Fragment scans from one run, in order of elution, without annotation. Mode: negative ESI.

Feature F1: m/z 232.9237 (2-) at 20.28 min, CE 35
- Top (>60%): 250.964,192.971
- High (25-60%): 276.942,258.944,232.923,206.952,74.993
- Mid (5-25%): 338.895,334.518,247.153,219.934,214.926,188.807,76.136

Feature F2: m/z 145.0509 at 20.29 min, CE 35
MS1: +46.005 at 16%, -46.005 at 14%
- Top (>60%): 118.040
- High (25-60%): 145.051
- Mid (5-25%): 77.013,65.013,64.018

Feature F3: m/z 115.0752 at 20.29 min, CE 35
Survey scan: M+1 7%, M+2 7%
- Top (>60%): 115.075
- High (25-60%): 74.993
- Mid (5-25%): 73.040,71.049
- Low (<5%): 71.013,59.013

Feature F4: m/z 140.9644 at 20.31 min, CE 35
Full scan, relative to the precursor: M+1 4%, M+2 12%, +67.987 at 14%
- Top (>60%): 74.993
- Low (<5%): 63.961

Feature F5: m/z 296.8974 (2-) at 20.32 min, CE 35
- Top (>60%): 261.913
- High (25-60%): 322.918,314.938,288.957,270.919,262.414,257.928,256.890,217.342
- Mid (5-25%): 332.948,283.896,270.905,256.947,248.966

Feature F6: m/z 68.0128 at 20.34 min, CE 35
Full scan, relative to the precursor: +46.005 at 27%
- Top (>60%): 68.013
- High (25-60%): 50.002
- Low (<5%): 65.997

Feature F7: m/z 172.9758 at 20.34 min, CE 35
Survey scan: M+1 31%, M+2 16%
- Top (>60%): 172.976,132.983
- High (25-60%): 74.993
- Mid (5-25%): 154.959,154.947,146.035,132.056,90.970,65.013
- Low (<5%): 91.029

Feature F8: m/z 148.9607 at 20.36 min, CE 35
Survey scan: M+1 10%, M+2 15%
- Top (>60%): 148.961
- High (25-60%): 74.993
- Low (<5%): 106.040

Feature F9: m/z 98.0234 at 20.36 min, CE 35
- Top (>60%): 98.024
- Mid (5-25%): 66.008
- Low (<5%): 80.024,79.030,70.029

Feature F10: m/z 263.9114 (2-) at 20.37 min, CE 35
- Top (>60%): 259.927,250.923,237.932,224.942,215.937
- High (25-60%): 263.913,259.428,251.422,250.910,250.411,216.438
- Mid (5-25%): 237.920,225.443,202.947

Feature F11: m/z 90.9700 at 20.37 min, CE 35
- Top (>60%): 90.970
- Mid (5-25%): 74.990,50.002
- Low (<5%): 64.018,61.942,55.984

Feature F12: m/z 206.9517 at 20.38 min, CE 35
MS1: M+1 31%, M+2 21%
- Top (>60%): 206.952
- Mid (5-25%): 132.983
- Low (<5%): 188.941,74.992

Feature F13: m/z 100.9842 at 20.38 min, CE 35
- Top (>60%): 74.993,58.029,56.995
- High (25-60%): 60.992,57.033
- Mid (5-25%): 62.955

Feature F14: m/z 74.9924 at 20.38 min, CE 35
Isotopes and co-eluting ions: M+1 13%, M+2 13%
- Top (>60%): 74.993

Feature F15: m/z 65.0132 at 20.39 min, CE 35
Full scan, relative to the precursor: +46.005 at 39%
- Top (>60%): 65.013
- Low (<5%): 64.005

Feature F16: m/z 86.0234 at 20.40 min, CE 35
- Top (>60%): 86.023
- Mid (5-25%): 72.969,72.764,72.760,61.713,50.452
- Low (<5%): 78.588,60.138,52.716

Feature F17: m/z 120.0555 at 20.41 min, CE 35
- Top (>60%): 120.056
- Mid (5-25%): 94.992
- Low (<5%): 105.032,93.008,92.024,79.029,71.053,69.092,69.021,69.013,68.991,67.043,65.997,65.013

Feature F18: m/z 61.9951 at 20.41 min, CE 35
- Top (>60%): 61.987
- High (25-60%): 61.995
- Low (<5%): 60.992

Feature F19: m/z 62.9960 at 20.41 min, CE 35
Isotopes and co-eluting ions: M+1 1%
- Top (>60%): 62.996
- Low (<5%): 60.992

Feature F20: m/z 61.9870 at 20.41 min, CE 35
- Top (>60%): 61.987
- High (25-60%): 61.995
- Low (<5%): 60.992

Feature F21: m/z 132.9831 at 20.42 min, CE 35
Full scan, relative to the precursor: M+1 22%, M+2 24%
- Top (>60%): 132.983
- Mid (5-25%): 74.993
- Low (<5%): 106.040,93.000,92.032,91.029,82.040,67.029,65.013,64.018

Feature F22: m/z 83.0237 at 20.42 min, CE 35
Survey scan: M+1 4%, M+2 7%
- Top (>60%): 83.024
- Low (<5%): 68.000,65.013,56.000

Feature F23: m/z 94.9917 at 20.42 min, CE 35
- Top (>60%): 76.969
- High (25-60%): 94.992

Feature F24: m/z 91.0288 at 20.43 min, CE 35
- Top (>60%): 91.029
- High (25-60%): 74.990
- Mid (5-25%): 50.002
- Low (<5%): 64.018,59.966

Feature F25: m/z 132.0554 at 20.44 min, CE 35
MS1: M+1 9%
- Top (>60%): 132.056,91.029,67.029
- High (25-60%): 105.045
- Mid (5-25%): 81.045,74.993,65.013,64.018

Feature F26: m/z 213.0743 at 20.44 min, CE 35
- Top (>60%): 213.078
- Mid (5-25%): 149.115,147.100,142.004,64.969,63.961
- Low (<5%): 157.015,148.112,141.000,137.046,136.043,93.053,92.049,65.968

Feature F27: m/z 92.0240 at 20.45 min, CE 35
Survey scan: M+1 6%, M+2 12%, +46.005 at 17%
- Top (>60%): 65.013
- High (25-60%): 92.024
- Mid (5-25%): 50.002

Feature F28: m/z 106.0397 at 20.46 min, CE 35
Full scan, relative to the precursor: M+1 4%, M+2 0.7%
- Top (>60%): 106.040
- Mid (5-25%): 65.013,64.018
- Low (<5%): 79.029

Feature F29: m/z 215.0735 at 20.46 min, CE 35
- Top (>60%): 215.074
- Mid (5-25%): 174.940,149.116,148.961,147.100,144.000,66.965,65.957
- Low (<5%): 192.951,144.008,142.996,138.038,132.983,93.053

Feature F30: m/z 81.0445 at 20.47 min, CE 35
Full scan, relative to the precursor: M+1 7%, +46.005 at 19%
- Top (>60%): 81.045
- Mid (5-25%): 65.013
- Low (<5%): 64.018

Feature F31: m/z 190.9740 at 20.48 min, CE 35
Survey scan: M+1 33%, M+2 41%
- Top (>60%): 190.974
- Mid (5-25%): 164.939
- Low (<5%): 164.046,150.958,134.981,132.983,122.035,90.970,76.990,74.993

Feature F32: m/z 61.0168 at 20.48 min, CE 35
- Top (>60%): 60.992

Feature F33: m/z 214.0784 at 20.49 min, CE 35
- Top (>60%): 214.080,148.112,66.965
- High (25-60%): 146.096,142.996,138.038,92.049,65.957
- Mid (5-25%): 158.007,150.119,64.969,63.961

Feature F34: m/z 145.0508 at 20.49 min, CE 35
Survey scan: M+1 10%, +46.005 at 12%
- Top (>60%): 118.040
- High (25-60%): 145.051
- Mid (5-25%): 77.013,65.013
- Low (<5%): 130.027,64.018

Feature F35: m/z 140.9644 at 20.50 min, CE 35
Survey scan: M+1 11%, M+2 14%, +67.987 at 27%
- Top (>60%): 74.993
- Low (<5%): 63.961

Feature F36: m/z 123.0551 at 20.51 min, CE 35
- Top (>60%): 123.055,81.045
- High (25-60%): 82.029
- Mid (5-25%): 82.040,80.032,66.008,65.013,64.018,58.029
- Low (<5%): 79.029,78.978,77.023,68.013,66.955

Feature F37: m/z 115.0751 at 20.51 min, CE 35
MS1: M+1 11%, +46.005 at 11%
- Top (>60%): 115.075
- High (25-60%): 74.993
- Mid (5-25%): 89.013,73.039,71.049,71.013
- Low (<5%): 79.113,58.029

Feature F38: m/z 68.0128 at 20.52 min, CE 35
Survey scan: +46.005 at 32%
- Top (>60%): 68.013
- High (25-60%): 50.002
- Low (<5%): 65.997

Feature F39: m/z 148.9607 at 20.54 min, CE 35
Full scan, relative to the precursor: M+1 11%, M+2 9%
- Top (>60%): 148.961,74.993

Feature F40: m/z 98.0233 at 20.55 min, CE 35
- Top (>60%): 98.024
- Low (<5%): 70.029,66.009

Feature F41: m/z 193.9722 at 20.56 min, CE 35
- Top (>60%): 193.972
- Low (<5%): 136.939,114.011,96.853,95.024,61.987,61.051,60.968

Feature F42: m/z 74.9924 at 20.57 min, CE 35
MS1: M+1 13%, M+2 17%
- Top (>60%): 74.993

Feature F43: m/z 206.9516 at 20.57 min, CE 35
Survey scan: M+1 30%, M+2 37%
- Top (>60%): 206.952
- Mid (5-25%): 132.983
- Low (<5%): 74.993

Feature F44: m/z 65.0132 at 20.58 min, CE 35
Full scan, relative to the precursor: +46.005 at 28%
- Top (>60%): 65.013
- Low (<5%): 64.005

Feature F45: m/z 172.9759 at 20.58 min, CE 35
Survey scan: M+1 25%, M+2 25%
- Top (>60%): 172.976,132.983
- High (25-60%): 74.993
- Mid (5-25%): 154.959,154.947,146.035,132.056,90.970
- Low (<5%): 65.013

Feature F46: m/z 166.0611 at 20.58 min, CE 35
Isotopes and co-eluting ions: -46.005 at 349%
- Top (>60%): 79.956
- Mid (5-25%): 139.050,125.035,124.051,123.055,109.039,97.039,82.040,81.045,80.964,74.993,67.029,65.013
- Low (<5%): 90.970

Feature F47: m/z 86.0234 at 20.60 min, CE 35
- Top (>60%): 86.023
- Low (<5%): 79.006,78.986,60.990,50.026

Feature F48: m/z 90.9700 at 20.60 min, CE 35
- Top (>60%): 90.970
- Mid (5-25%): 74.990,50.002
- Low (<5%): 67.919,64.018,52.017

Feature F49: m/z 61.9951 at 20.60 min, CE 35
- Top (>60%): 61.987
- High (25-60%): 61.995
- Low (<5%): 60.992

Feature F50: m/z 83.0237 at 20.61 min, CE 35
- Top (>60%): 83.024
- Low (<5%): 68.000,65.013

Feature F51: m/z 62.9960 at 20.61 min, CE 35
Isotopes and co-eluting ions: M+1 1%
- Top (>60%): 62.996
- Low (<5%): 60.992

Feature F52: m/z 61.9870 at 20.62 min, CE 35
- Top (>60%): 61.987
- High (25-60%): 61.995
- Low (<5%): 60.992

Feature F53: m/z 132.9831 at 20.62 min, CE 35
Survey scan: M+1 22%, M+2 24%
- Top (>60%): 132.983
- Mid (5-25%): 74.993
- Low (<5%): 106.040,93.000,92.024,91.029,82.040,67.029,65.013,64.018

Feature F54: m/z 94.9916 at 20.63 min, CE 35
- Top (>60%): 76.969
- High (25-60%): 94.992

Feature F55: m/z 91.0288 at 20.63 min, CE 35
- Top (>60%): 91.029
- High (25-60%): 74.990
- Mid (5-25%): 50.002
- Low (<5%): 75.961,72.950,64.018,59.966

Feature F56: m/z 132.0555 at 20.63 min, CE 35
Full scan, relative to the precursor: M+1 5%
- Top (>60%): 132.056,91.029,67.029
- High (25-60%): 105.045
- Mid (5-25%): 81.045,74.992,65.013
- Low (<5%): 64.018

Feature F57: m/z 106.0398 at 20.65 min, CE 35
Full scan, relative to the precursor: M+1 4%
- Top (>60%): 106.040
- Mid (5-25%): 65.013,64.018
- Low (<5%): 79.029

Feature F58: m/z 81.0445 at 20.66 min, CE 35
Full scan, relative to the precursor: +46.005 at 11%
- Top (>60%): 81.045
- Mid (5-25%): 65.013
- Low (<5%): 78.958,66.995,65.062,64.018

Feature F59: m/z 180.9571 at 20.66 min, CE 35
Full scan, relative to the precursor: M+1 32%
- Top (>60%): 74.993
- High (25-60%): 140.965
- Mid (5-25%): 158.975
- Low (<5%): 180.957

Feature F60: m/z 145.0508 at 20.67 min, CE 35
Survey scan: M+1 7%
- Top (>60%): 118.040
- High (25-60%): 145.051
- Mid (5-25%): 77.013,64.018

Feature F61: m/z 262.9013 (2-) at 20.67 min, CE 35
- Top (>60%): 258.928,249.911
- High (25-60%): 280.922,271.920,258.429,250.412,236.922,222.914,74.993
- Mid (5-25%): 306.900,259.429,245.938,221.046,216.936

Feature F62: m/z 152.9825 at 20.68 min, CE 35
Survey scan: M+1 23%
- Top (>60%): 152.983
- Mid (5-25%): 134.959,74.992
- Low (<5%): 150.958,134.972,125.035,111.055,111.019,94.028,82.029,78.958,68.013,67.029,65.997

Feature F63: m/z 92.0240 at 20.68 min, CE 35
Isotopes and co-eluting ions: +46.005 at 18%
- Top (>60%): 92.024,65.013
- Mid (5-25%): 50.002

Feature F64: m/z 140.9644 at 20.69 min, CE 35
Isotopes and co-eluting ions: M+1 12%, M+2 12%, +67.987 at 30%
- Top (>60%): 74.993
- Mid (5-25%): 63.961

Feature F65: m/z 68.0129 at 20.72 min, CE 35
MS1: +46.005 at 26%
- Top (>60%): 68.013
- High (25-60%): 50.002
- Low (<5%): 65.997

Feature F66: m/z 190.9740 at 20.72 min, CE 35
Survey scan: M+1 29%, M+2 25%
- Top (>60%): 190.974
- Mid (5-25%): 164.939
- Low (<5%): 164.046,150.958,134.981,132.983,122.035,108.055,90.970,81.044,76.990,74.993

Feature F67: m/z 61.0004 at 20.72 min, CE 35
- Top (>60%): 60.992

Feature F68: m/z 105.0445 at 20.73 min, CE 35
- Top (>60%): 105.045
- High (25-60%): 64.018
- Low (<5%): 78.034,76.990,65.013

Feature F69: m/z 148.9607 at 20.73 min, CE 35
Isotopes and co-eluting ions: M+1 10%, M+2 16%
- Top (>60%): 148.961
- High (25-60%): 74.993
- Low (<5%): 106.040

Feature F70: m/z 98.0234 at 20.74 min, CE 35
- Top (>60%): 98.023
- Low (<5%): 94.912,80.024,80.013,79.016,70.029,66.009

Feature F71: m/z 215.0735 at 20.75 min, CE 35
- Top (>60%): 215.074
- Mid (5-25%): 174.940,149.116,148.961,147.100,144.000,66.965,65.957
- Low (<5%): 192.951,159.011,144.008,142.996,138.039,93.053

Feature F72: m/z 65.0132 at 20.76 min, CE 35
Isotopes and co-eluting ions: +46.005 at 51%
- Top (>60%): 65.013
- Low (<5%): 64.005

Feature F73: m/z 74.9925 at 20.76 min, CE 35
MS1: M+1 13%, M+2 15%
- Top (>60%): 74.993

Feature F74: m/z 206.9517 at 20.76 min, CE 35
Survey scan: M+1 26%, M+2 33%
- Top (>60%): 206.952
- Mid (5-25%): 132.983
- Low (<5%): 188.941,74.993

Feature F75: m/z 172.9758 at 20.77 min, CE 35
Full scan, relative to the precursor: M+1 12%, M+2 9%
- Top (>60%): 172.976,132.983
- High (25-60%): 74.993
- Mid (5-25%): 154.959,154.947,146.035,132.056,119.024,90.970
- Low (<5%): 65.013

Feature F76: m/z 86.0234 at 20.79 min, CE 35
- Top (>60%): 86.023
- Mid (5-25%): 53.896
- Low (<5%): 84.056,69.973,57.894

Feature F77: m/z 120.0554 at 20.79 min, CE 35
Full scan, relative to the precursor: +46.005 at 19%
- Top (>60%): 120.055
- Mid (5-25%): 94.992
- Low (<5%): 105.032,93.045,93.008,79.029,65.013

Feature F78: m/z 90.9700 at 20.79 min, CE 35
- Top (>60%): 90.970
- Mid (5-25%): 74.990
- Low (<5%): 54.063,50.002

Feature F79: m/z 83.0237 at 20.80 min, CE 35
- Top (>60%): 83.024
- Low (<5%): 65.997,65.013

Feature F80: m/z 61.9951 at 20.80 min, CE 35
- Top (>60%): 61.987
- High (25-60%): 61.995
- Low (<5%): 60.992

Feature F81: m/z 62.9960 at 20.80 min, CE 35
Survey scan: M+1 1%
- Top (>60%): 62.996

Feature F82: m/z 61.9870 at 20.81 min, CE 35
- Top (>60%): 61.987
- High (25-60%): 61.995
- Low (<5%): 60.992

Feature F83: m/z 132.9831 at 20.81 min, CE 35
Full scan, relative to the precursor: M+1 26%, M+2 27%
- Top (>60%): 132.983
- Mid (5-25%): 74.993
- Low (<5%): 106.040,105.044,93.000,92.032,92.024,91.029,82.040,67.029,65.013

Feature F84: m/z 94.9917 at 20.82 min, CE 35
- Top (>60%): 76.969
- High (25-60%): 94.992

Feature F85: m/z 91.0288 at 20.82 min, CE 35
- Top (>60%): 91.029
- High (25-60%): 74.990
- Mid (5-25%): 50.002
- Low (<5%): 78.951,75.048,64.018,59.966

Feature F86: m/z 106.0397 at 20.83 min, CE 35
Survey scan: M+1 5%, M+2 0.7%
- Top (>60%): 106.040
- Mid (5-25%): 65.013,64.018
- Low (<5%): 79.029

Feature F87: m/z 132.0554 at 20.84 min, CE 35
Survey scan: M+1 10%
- Top (>60%): 132.056,91.029,67.029
- High (25-60%): 105.045
- Mid (5-25%): 81.044,74.993,65.013,64.018

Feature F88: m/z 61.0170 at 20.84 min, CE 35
- Top (>60%): 60.992

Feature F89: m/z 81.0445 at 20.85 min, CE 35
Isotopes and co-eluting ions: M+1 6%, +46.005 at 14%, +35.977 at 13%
- Top (>60%): 81.045
- Mid (5-25%): 65.013,64.018
- Low (<5%): 66.027,63.961

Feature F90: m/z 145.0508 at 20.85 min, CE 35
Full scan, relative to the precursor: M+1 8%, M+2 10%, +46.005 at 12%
- Top (>60%): 118.040
- High (25-60%): 145.051
- Mid (5-25%): 77.013,65.013

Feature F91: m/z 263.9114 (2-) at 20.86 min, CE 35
- Top (>60%): 259.927,250.923,237.932,224.942,215.937
- High (25-60%): 272.917,263.911,259.428,251.423,250.910,250.412,238.433,237.920,225.443

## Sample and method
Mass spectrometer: Q Exactive
Study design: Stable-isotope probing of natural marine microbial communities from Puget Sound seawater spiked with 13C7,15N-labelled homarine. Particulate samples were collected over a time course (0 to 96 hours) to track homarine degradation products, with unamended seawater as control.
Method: HILIC negative mode DDA
Run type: blank
Project: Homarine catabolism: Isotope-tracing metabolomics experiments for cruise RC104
